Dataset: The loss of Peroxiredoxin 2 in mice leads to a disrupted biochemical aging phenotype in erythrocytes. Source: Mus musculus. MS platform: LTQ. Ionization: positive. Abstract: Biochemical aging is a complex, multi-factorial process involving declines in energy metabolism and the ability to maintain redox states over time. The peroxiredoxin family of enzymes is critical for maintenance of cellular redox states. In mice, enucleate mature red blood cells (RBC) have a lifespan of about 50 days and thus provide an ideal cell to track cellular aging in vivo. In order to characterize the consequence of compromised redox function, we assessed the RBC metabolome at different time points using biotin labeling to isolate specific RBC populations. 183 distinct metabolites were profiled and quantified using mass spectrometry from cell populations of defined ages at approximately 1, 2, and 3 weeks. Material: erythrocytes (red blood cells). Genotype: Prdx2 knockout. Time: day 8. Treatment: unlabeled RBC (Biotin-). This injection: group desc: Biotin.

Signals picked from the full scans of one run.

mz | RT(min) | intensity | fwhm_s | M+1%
472.2 | 5.80 | 1.9e4 | 5 | -
361.3 | 5.80 | 1.6e4 | 4 | -
304.2 | 5.80 | 1.5e4 | 5 | -
229.4 | 5.80 | 1.5e4 | 2 | -
290.2 | 5.80 | 1.4e4 | 6 | -
318.2 | 5.80 | 1.3e4 | 5 | -
259.1 | 5.80 | 1.3e4 | 6 | -
213.1 | 5.80 | 1.2e4 | 6 | -
540.2 | 5.80 | 1.2e4 | 3 | -
859.6 | 5.80 | 1.2e4 | 4 | -
774.6 | 5.80 | 1.1e4 | 6 | -
296.3 | 5.80 | 1.1e4 | 3 | -
219.2 | 5.80 | 1.0e4 | 8 | -
779.4 | 5.80 | 1.0e4 | 3 | -
118.3 | 5.80 | 1.0e4 | 3 | -
849.9 | 5.80 | 9.7e3 | 4 | -
569.4 | 5.80 | 8.2e3 | 4 | -
466.2 | 5.80 | 8.2e3 | 4 | -
873.4 | 5.80 | 7.4e3 | 5 | -
838.6 | 5.81 | 3.3e4 | 3 | -
853.4 | 5.81 | 2.3e4 | 2 | 83
362.1 | 5.81 | 2.3e4 | 5 | -
382.3 | 5.81 | 2.1e4 | 5 | -
431.4 | 5.81 | 1.8e4 | 4 | -
207.1 | 5.81 | 1.7e4 | 5 | -
255.2 | 5.81 | 1.5e4 | 6 | -
295.2 | 5.81 | 1.5e4 | 6 | -
187.2 | 5.81 | 1.4e4 | 4 | -
746.4 | 5.81 | 1.3e4 | 5 | -
892.5 | 5.81 | 1.3e4 | 2 | -
735.6 | 5.81 | 1.3e4 | 4 | -
800.1 | 5.81 | 1.3e4 | 2 | -
287.1 | 5.81 | 1.3e4 | 4 | -
305.4 | 5.81 | 1.2e4 | 3 | -
188.1 | 5.81 | 1.2e4 | 3 | -
882.2 | 5.81 | 1.2e4 | 4 | -
294.2 | 5.81 | 1.1e4 | 4 | -
378.2 | 5.81 | 1.1e4 | 6 | -
886.4 | 5.81 | 1.0e4 | 6 | -
600.4 | 5.81 | 9.3e3 | 8 | -
143.1 | 5.81 | 7.7e3 | 6 | -
851.6 | 5.81 | 6.8e3 | 6 | -
501.7 | 5.82 | 3.4e4 | 3 | -
224.1 | 5.82 | 1.8e4 | 6 | -
730.5 | 5.82 | 1.5e4 | 2 | 66
415.4 | 5.82 | 1.5e4 | 6 | -
363.1 | 5.82 | 1.5e4 | 4 | -
848.4 | 5.82 | 1.5e4 | 7 | -
174.2 | 5.82 | 1.4e4 | 8 | -
178.1 | 5.82 | 1.4e4 | 5 | -
606.4 | 5.82 | 1.3e4 | 5 | -
232.1 | 5.82 | 1.3e4 | 12 | -
836.4 | 5.82 | 1.2e4 | 4 | -
326.4 | 5.82 | 1.2e4 | 4 | -
148.3 | 5.82 | 1.2e4 | 7 | -
532.3 | 5.82 | 1.2e4 | 3 | -
537.5 | 5.82 | 1.2e4 | 5 | -
458.1 | 5.82 | 1.0e4 | 7 | -
132.2 | 5.82 | 9.7e3 | 3 | -
567.3 | 5.82 | 9.5e3 | 5 | -
162.1 | 5.82 | 9.0e3 | 3 | -
476.4 | 5.82 | 8.8e3 | 4 | -
515.4 | 5.82 | 7.6e3 | 3 | -
514.2 | 5.82 | 7.4e3 | 7 | -
504.3 | 5.82 | 7.3e3 | 4 | -
149.0 | 5.82 | 3.6e4 | 7 | -
209.1 | 5.82 | 2.0e4 | 11 | -
368.3 | 5.82 | 1.9e4 | 5 | -
871.6 | 5.82 | 1.9e4 | 5 | -
748.5 | 5.82 | 1.7e4 | 4 | 71
246.2 | 5.82 | 1.7e4 | 6 | -
827.3 | 5.82 | 1.3e4 | 3 | -
159.2 | 5.82 | 1.2e4 | 6 | -
314.2 | 5.82 | 1.2e4 | 5 | -
507.5 | 5.82 | 1.2e4 | 6 | -
423.4 | 5.82 | 1.2e4 | 6 | -
220.2 | 5.82 | 1.2e4 | 8 | -
851.0 | 5.82 | 1.2e4 | 2 | -
864.9 | 5.82 | 1.1e4 | 3 | -
491.5 | 5.82 | 1.0e4 | 5 | -
267.2 | 5.82 | 1.0e4 | 2 | -
189.2 | 5.82 | 1.0e4 | 10 | -
253.2 | 5.82 | 1.0e4 | 4 | -
826.5 | 5.82 | 9.6e3 | 4 | -
242.3 | 5.82 | 9.6e3 | 6 | -
644.2 | 5.82 | 9.6e3 | 5 | -
689.6 | 5.82 | 9.3e3 | 3 | -
342.3 | 5.82 | 9.2e3 | 8 | -
438.3 | 5.82 | 9.1e3 | 4 | -
176.2 | 5.82 | 8.0e3 | 5 | -
648.5 | 5.82 | 7.9e3 | 4 | 63
902.4 | 5.82 | 7.6e3 | 4 | -
586.4 | 5.82 | 7.3e3 | 2 | -
770.4 | 5.83 | 4.1e4 | 5 | -
435.2 | 5.83 | 2.2e4 | 4 | -
829.9 | 5.83 | 2.1e4 | 2 | -
477.8 | 5.83 | 2.0e4 | 6 | -
103.2 | 5.83 | 2.0e4 | 7 | -
217.2 | 5.83 | 1.9e4 | 6 | -
268.2 | 5.83 | 1.7e4 | 2 | -
338.1 | 5.83 | 1.6e4 | 8 | -
820.5 | 5.83 | 1.5e4 | 4 | 68
388.3 | 5.83 | 1.4e4 | 4 | -
190.1 | 5.83 | 1.4e4 | 3 | -
686.4 | 5.83 | 1.2e4 | 2 | -
434.1 | 5.83 | 1.1e4 | 2 | -
274.3 | 5.83 | 9.6e3 | 5 | -
192.1 | 5.83 | 9.4e3 | 6 | -
260.1 | 5.83 | 9.2e3 | 4 | -
704.5 | 5.83 | 8.6e3 | 2 | -
264.2 | 5.83 | 7.7e3 | 10 | -
306.1 | 5.83 | 7.5e3 | 3 | -
430.4 | 5.83 | 7.1e3 | 3 | -
530.4 | 5.83 | 6.9e3 | 6 | -
375.3 | 5.84 | 4.7e4 | 2 | 35
336.8 | 5.84 | 2.2e4 | 4 | -
835.4 | 5.84 | 1.9e4 | 4 | -
865.6 | 5.84 | 1.7e4 | 4 | -
798.7 | 5.84 | 1.6e4 | 6 | -
900.3 | 5.84 | 1.6e4 | 3 | -
194.2 | 5.84 | 1.5e4 | 4 | -
328.2 | 5.84 | 1.5e4 | 5 | -
358.2 | 5.84 | 1.5e4 | 3 | -
377.3 | 5.84 | 1.4e4 | 6 | -
802.7 | 5.84 | 1.4e4 | 3 | -
251.1 | 5.84 | 1.1e4 | 5 | -
320.3 | 5.84 | 1.1e4 | 3 | -
231.2 | 5.84 | 1.0e4 | 6 | -
529.4 | 5.84 | 1.0e4 | 6 | -
480.4 | 5.84 | 8.1e3 | 6 | -
609.9 | 5.84 | 8.0e3 | 3 | -
465.4 | 5.84 | 7.3e3 | 4 | -
277.3 | 5.84 | 7.0e3 | 5 | -
374.1 | 5.84 | 4.7e4 | 2 | -
897.7 | 5.84 | 4.2e4 | 3 | 54
204.2 | 5.84 | 4.0e4 | 22 | -
790.5 | 5.84 | 3.6e4 | 4 | 69
645.4 | 5.84 | 2.1e4 | 2 | 38
482.1 | 5.84 | 1.9e4 | 3 | -
866.6 | 5.84 | 1.7e4 | 7 | -
604.6 | 5.84 | 1.6e4 | 4 | -
667.6 | 5.84 | 1.4e4 | 2 | -
123.1 | 5.84 | 1.4e4 | 5 | -
405.3 | 5.84 | 1.3e4 | 2 | -
877.7 | 5.84 | 1.2e4 | 4 | -
250.1 | 5.84 | 1.0e4 | 4 | -
888.9 | 5.84 | 1.0e4 | 2 | -
333.3 | 5.84 | 1.0e4 | 7 | -
647.5 | 5.84 | 1.0e4 | 2 | -
826.0 | 5.84 | 9.9e3 | 2 | -
845.2 | 5.84 | 9.9e3 | 6 | -
444.3 | 5.84 | 9.2e3 | 4 | -
867.5 | 5.85 | 3.0e4 | 5 | -
598.5 | 5.85 | 2.7e4 | 2 | 21
357.2 | 5.85 | 1.9e4 | 4 | -
441.4 | 5.85 | 1.8e4 | 3 | -
445.4 | 5.85 | 1.4e4 | 3 | -
822.5 | 5.85 | 1.4e4 | 3 | -
439.3 | 5.85 | 1.3e4 | 8 | -
239.2 | 5.85 | 1.3e4 | 6 | -
270.3 | 5.85 | 1.1e4 | 2 | -
556.3 | 5.85 | 1.1e4 | 4 | -
542.3 | 5.85 | 1.1e4 | 7 | -
705.7 | 5.85 | 1.0e4 | 3 | -
380.3 | 5.85 | 9.9e3 | 6 | -
668.2 | 5.85 | 9.3e3 | 3 | -
894.5 | 5.85 | 9.2e3 | 5 | -
335.2 | 5.85 | 9.1e3 | 7 | -
293.2 | 5.85 | 8.9e3 | 4 | -
434.6 | 5.85 | 8.8e3 | 7 | -
226.3 | 5.85 | 8.1e3 | 3 | -
876.5 | 5.85 | 6.9e3 | 4 | -
284.3 | 5.86 | 4.7e4 | 2 | 31
454.1 | 5.86 | 3.6e4 | 6 | -
623.6 | 5.86 | 2.6e4 | 3 | 47
882.6 | 5.86 | 2.5e4 | 2 | 58
373.3 | 5.86 | 2.3e4 | 3 | -
436.2 | 5.86 | 1.8e4 | 5 | -
389.4 | 5.86 | 1.6e4 | 1 | -
416.2 | 5.86 | 1.4e4 | 4 | -
554.4 | 5.86 | 1.4e4 | 3 | -
218.2 | 5.86 | 1.3e4 | 8 | -
777.7 | 5.86 | 1.3e4 | 9 | -
903.7 | 5.86 | 1.3e4 | 6 | -
928.8 | 5.86 | 1.1e4 | 2 | -
235.2 | 5.86 | 1.0e4 | 4 | -
296.1 | 5.86 | 1.0e4 | 2 | -
364.2 | 5.86 | 9.4e3 | 2 | -
193.1 | 5.86 | 8.0e3 | 2 | -
141.2 | 5.86 | 7.4e3 | 9 | -
252.3 | 5.86 | 6.7e3 | 3 | -
744.4 | 5.87 | 4.9e4 | 5 | 54
278.2 | 5.87 | 1.7e4 | 5 | -
177.0 | 5.87 | 1.5e4 | 12 | -
601.4 | 5.87 | 1.4e4 | 2 | -
155.1 | 5.87 | 1.1e4 | 9 | -
462.2 | 5.87 | 8.4e3 | 3 | -
515.6 | 5.87 | 7.5e3 | 2 | -
864.5 | 5.87 | 7.1e3 | 1 | -
816.7 | 5.87 | 3.7e4 | 5 | -
